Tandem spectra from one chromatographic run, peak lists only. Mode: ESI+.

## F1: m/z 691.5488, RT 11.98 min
Large (10-100%): m/z 689.536,691.548
Small (0-10%): m/z 293.210,559.514,563.471

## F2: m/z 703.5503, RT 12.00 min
Large (10-100%): m/z 321.240,701.534,703.551
Small (0-10%): m/z 99.081,291.194,293.210,319.222,322.243,383.315,384.320,405.303,411.350,419.275,445.290,447.307,475.341,476.340,503.371,531.399,532.407,559.440,565.482,587.466,588.466,589.479,613.482,615.496,700.529

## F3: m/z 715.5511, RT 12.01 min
Large (10-100%): m/z 319.225,649.503,650.507,715.550
Small (0-10%): m/z 321.236,393.267,397.330,421.293,523.474,545.455,577.470,589.480,591.457,627.502,629.512,713.532

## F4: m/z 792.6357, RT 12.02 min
Large (10-100%): m/z 792.635
Small (0-10%): m/z 655.489,656.491,727.566,729.569

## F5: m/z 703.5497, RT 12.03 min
Large (10-100%): m/z 703.550
Small (0-10%): m/z 211.206,293.208,294.216,319.224,321.239,322.245,323.252,383.318,405.298,411.349,412.350,433.334,447.310,448.314,475.341,476.342,477.353,503.377,559.435,565.480,587.465,588.465,589.471,597.490,615.497,616.497,701.533

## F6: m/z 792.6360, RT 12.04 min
Large (10-100%): m/z 792.633
Small (0-10%): m/z 158.962,641.513,729.563

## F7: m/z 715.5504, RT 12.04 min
Large (10-100%): m/z 649.503,715.550
Small (0-10%): m/z 319.224,321.237,397.329,433.293,445.294,523.471,591.454,712.577,713.445

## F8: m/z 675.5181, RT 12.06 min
Large (10-100%): m/z 571.475,617.481,673.500,675.520
Small (0-10%): m/z 97.102,263.162,293.213,327.250,393.261,549.485,550.493,587.462

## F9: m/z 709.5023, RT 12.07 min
Large (10-100%): m/z 641.514,642.517,705.561,706.567,707.560
Small (0-10%): m/z 323.254,324.256,384.326,407.319,450.325,590.480,619.469,643.500,706.822

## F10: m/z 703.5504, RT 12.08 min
Large (10-100%): m/z 321.241,703.551
Small (0-10%): m/z 293.208,294.214,295.220,322.243,323.252,383.316,384.322,405.297,411.346,425.327,447.309,448.315,449.317,475.341,587.466,588.468,593.515,594.517,615.500,616.500,617.509,701.534

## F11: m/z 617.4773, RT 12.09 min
Large (10-100%): m/z 540.002,615.584,617.478
Small (0-10%): m/z 313.241,353.272,369.299,395.315,455.988,477.991,507.438,508.446,529.423,558.014,615.499

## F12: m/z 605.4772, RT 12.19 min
Large (10-100%): m/z 411.348,605.476
Small (0-10%): m/z 127.108,155.143,327.251,328.254,355.285,356.293,377.267,383.315,405.302,412.347,433.325,434.333,439.384,440.386,461.361,467.418,603.400,603.452,603.494

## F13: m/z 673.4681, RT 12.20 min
Large (10-100%): m/z 603.492,605.477,606.478,607.483
Small (0-10%): m/z 90.980,211.204,383.314,405.294,411.344,433.329,439.376,440.380,461.357,604.503,670.518

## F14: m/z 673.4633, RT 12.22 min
Large (10-100%): m/z 605.475,606.480
Small (0-10%): m/z 355.284,377.270,383.319,405.296,411.347,412.356,433.332,439.377,461.363,467.412,607.481,670.518

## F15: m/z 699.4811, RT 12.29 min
Large (10-100%): m/z 293.212,321.235,383.320,447.310,493.421,631.491,632.500,633.499,696.517

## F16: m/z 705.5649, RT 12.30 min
Large (10-100%): m/z 703.550,705.565
Small (0-10%): m/z 293.210,294.213,295.228,321.243,323.256,383.316,405.293,409.331,411.344,412.354,421.291,427.338,433.333,447.307,449.327,450.332,595.536,596.534,615.496,617.512,618.518

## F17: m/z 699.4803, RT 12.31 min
Large (10-100%): m/z 293.212,631.492,632.495
Small (0-10%): m/z 90.976,311.297,327.254,411.342,447.310,493.410,615.497,633.494

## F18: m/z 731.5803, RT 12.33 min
Large (10-100%): m/z 319.225,729.565,731.581
Small (0-10%): m/z 293.212,320.226,321.242,322.240,323.257,409.334,411.352,445.290,447.303,449.322,641.513,643.528,644.530

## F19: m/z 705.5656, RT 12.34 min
Large (10-100%): m/z 293.208,703.550,705.564
Small (0-10%): m/z 294.213,409.330,411.349,412.353,419.279,447.309,449.318,587.461,615.495,702.543

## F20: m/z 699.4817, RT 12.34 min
Large (10-100%): m/z 293.210,327.248,631.493,632.499
Small (0-10%): m/z 349.234,411.342,419.276,431.324,437.364,515.407,615.494,633.502

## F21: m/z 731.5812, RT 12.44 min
Large (10-100%): m/z 319.226,729.565,731.581
Small (0-10%): m/z 291.193,293.205,321.243,411.352,433.328,445.289,446.295,447.313,641.510,728.554

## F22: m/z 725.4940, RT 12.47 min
Large (10-100%): m/z 657.508,658.511
Small (0-10%): m/z 291.191,319.227,355.288,377.265,429.292,547.480,591.490,659.511,685.431

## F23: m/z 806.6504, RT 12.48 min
Large (10-100%): m/z 657.508,806.650
Small (0-10%): m/z 173.080,658.511,659.514,803.647

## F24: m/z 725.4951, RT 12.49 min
Large (10-100%): m/z 657.508,658.510
Small (0-10%): m/z 355.288,356.292,407.316,429.297,445.296,547.476,548.471,569.468,591.496,641.511,659.516,685.459

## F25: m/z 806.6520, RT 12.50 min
Large (10-100%): m/z 657.507,806.649
Small (0-10%): m/z 173.077,215.997,658.511,804.659

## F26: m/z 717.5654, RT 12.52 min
Large (10-100%): m/z 717.566
Small (0-10%): m/z 321.243,629.511,658.523,715.543

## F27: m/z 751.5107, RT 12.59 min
Large (10-100%): m/z 683.524,684.528
Small (0-10%): m/z 383.321,405.297,427.274,573.484,617.515,685.529,686.537,749.531

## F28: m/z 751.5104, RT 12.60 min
Large (10-100%): m/z 683.523,684.526,685.521
Small (0-10%): m/z 317.215,405.300,427.274,573.486,617.507

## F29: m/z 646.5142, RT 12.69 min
Large (10-100%): m/z 535.471,643.527,644.529,646.511
Small (0-10%): m/z 341.273,557.460

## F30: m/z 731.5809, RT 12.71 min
Large (10-100%): m/z 321.241,731.581
Small (0-10%): m/z 109.101,209.113,293.209,294.208,299.261,322.242,323.246,411.349,412.357,439.375,447.309,448.303,453.359,461.358,475.339,476.345,503.371,504.373,505.391,559.429,587.466,593.516,615.497,616.499,617.513,729.564

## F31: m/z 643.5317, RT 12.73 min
Large (10-100%): m/z 341.277,423.359,521.455,535.472,643.527

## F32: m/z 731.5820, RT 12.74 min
Large (10-100%): m/z 731.582
Small (0-10%): m/z 99.082,293.208,294.214,321.240,322.241,323.254,411.348,412.353,433.326,439.378,447.307,448.317,461.360,475.340,476.342,503.372,531.403,559.434,560.443,561.448,565.486,587.468,593.507,615.496,616.497,643.524,729.561

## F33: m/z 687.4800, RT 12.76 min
Large (10-100%): m/z 509.458,617.513,618.516,619.492,620.497,621.496,685.437
Small (0-10%): m/z 355.289,369.305,377.265,391.280,622.510,684.526

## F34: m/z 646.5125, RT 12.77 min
Large (10-100%): m/z 341.271,535.477,536.490,557.444,643.524,644.538,646.510
Small (0-10%): m/z 409.324,558.456

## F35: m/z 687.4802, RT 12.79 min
Large (10-100%): m/z 617.509,618.515,619.492,620.498,685.441
Small (0-10%): m/z 355.289,369.301,509.465,510.465,532.443,621.495

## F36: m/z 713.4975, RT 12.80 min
Large (10-100%): m/z 643.530,644.536,645.508,646.512,647.516
Small (0-10%): m/z 149.132,411.346,536.484,557.458,710.536,711.538

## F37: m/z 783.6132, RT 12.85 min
Large (10-100%): m/z 645.508,781.598,783.612
Small (0-10%): m/z 319.227,501.358,639.498,646.512

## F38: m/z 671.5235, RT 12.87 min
Large (10-100%): m/z 671.522
Small (0-10%): m/z 109.099,283.262,311.300,369.301,370.306,391.285,407.316,429.299,561.487,562.491,605.508

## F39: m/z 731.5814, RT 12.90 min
Large (10-100%): m/z 321.240,731.581
Small (0-10%): m/z 265.176,293.212,322.245,323.253,411.348,412.349,433.337,439.375,447.307,448.306,449.325,455.370,475.340,476.344,477.350,533.417,561.457,593.515,615.495,616.503,617.506,618.520,643.531,644.537,645.542,729.567

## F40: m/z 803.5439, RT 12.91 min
Large (10-100%): m/z 733.597,734.597,735.556,736.558,801.621
Small (0-10%): m/z 383.317,479.318,647.509,671.514,672.532,732.582,737.556,738.564

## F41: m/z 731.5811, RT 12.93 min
Large (10-100%): m/z 321.240,731.580
Small (0-10%): m/z 265.177,293.211,295.225,322.243,323.258,411.351,412.350,433.330,434.331,439.378,447.309,448.308,449.325,475.344,476.338,477.351,505.384,589.484,615.495,616.504,617.506,618.517,643.529,644.537,645.544,729.567

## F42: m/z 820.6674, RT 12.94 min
Large (10-100%): m/z 820.664
Small (0-10%): m/z 173.986,633.510,671.532,672.516,818.627

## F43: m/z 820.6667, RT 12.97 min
Large (10-100%): m/z 820.666
Small (0-10%): m/z 215.998,671.513

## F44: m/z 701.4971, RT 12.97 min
Large (10-100%): m/z 631.525,633.508,634.510,635.522,698.543
Small (0-10%): m/z 90.976,109.100,355.280,384.319,405.297,411.355,412.351,439.380,461.361,632.531,699.559

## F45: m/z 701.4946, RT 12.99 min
Large (10-100%): m/z 633.509,634.512
Small (0-10%): m/z 90.980,355.290,383.317,405.302,411.348,433.328,439.378,440.382,461.357,631.528,632.531,635.515,698.539,699.376

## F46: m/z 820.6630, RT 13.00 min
Large (10-100%): m/z 820.665
Small (0-10%): m/z 173.990,216.001,671.523

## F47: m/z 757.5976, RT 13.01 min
Large (10-100%): m/z 319.224,757.596
Small (0-10%): m/z 155.138,293.208,320.227,321.240,323.258,437.364,439.380,440.381,455.377,459.341,473.321,474.324,475.340,477.355,501.352,502.354,529.388,585.449,613.487,614.465,633.506,641.514,643.522,644.527,691.557,755.585

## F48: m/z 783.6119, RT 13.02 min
Large (10-100%): m/z 173.079,319.223,633.506,634.509,783.611
Small (0-10%): m/z 170.027,264.268,320.224,355.284,479.375,501.358,502.356,633.411,635.517,639.498,659.523,717.564

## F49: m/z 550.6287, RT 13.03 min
Large (10-100%): m/z 550.628

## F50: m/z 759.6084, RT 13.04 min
Large (10-100%): m/z 319.224,633.501,757.595,759.610
Small (0-10%): m/z 293.210,321.232,323.251,437.367,439.377,473.334,477.357,613.475,634.511,635.508,641.509,643.530,691.547,757.480

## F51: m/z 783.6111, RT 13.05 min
Large (10-100%): m/z 173.077,319.225,501.354,633.505,634.508,783.608
Small (0-10%): m/z 264.270,355.288,440.379,465.393,503.368,635.521,639.503,659.521,660.531,717.566,781.591

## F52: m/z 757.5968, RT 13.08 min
Large (10-100%): m/z 633.508,634.511,757.597
Small (0-10%): m/z 319.224,320.229,321.243,439.379,473.330,475.340,503.375,641.508,755.590

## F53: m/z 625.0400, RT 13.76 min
Large (10-100%): m/z 540.007,622.029,623.032
Small (0-10%): m/z 393.970,455.988,475.994,477.989,558.016

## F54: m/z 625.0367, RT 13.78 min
Large (10-100%): m/z 540.006,622.029,623.032
Small (0-10%): m/z 393.971,455.986,475.993,477.989,558.017

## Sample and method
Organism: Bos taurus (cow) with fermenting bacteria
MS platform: maXis
Material: organic milk
Extract: ethanol-water (9:1)
Brand: Horizon
Method: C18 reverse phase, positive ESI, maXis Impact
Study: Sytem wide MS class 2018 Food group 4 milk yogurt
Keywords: yogurt, milk, food, GFOP
